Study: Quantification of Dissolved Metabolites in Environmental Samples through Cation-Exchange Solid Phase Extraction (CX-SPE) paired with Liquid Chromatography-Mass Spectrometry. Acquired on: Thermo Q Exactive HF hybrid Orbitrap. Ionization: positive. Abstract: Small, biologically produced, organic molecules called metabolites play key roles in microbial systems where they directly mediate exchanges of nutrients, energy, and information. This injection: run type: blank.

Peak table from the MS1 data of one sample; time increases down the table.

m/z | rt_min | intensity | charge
103.956 | 21.38 | 1.5e4 | -
136.950 | 21.38 | 1.5e4 | -
181.034 | 21.40 | 1.0e5 | -
310.878 | 21.40 | 8.7e4 | -
340.883 | 21.40 | 7.8e4 | -
380.875 | 21.40 | 3.5e4 | -
119.040 | 21.40 | 2.7e4 | -
96.958 | 21.40 | 2.4e4 | -
206.046 | 21.40 | 1.5e4 | -
139.123 | 21.41 | 1.1e5 | -
318.901 | 21.41 | 6.1e4 | -
424.865 | 21.41 | 2.3e4 | -
486.865 | 21.41 | 2.3e4 | -
121.967 | 21.43 | 2.1e4 | -
526.884 | 21.45 | 2.3e4 | -
116.002 | 21.45 | 1.9e4 | -
438.846 | 21.45 | 1.5e4 | -
97.992 | 21.46 | 1.2e5 | -
300.885 | 21.46 | 3.6e4 | -
123.041 | 21.46 | 2.7e4 | -
332.869 | 21.46 | 2.5e4 | -
194.998 | 21.46 | 1.9e4 | -
157.029 | 21.46 | 1.7e4 | -
446.847 | 21.48 | 2.5e4 | -
244.906 | 21.48 | 2.3e4 | -
270.909 | 21.48 | 2.2e4 | -
208.939 | 21.48 | 2.0e4 | -
317.997 | 21.48 | 1.5e4 | -
139.018 | 21.49 | 1.5e5 | -
180.045 | 21.49 | 5.1e4 | -
402.883 | 21.49 | 3.6e4 | -
141.139 | 21.49 | 2.0e4 | -
146.079 | 21.49 | 1.9e4 | -
120.941 | 21.49 | 1.6e4 | -
113.108 | 21.53 | 1.5e5 | -
142.098 | 21.53 | 1.5e5 | -
117.103 | 21.53 | 1.0e5 | -
123.092 | 21.53 | 5.9e4 | -
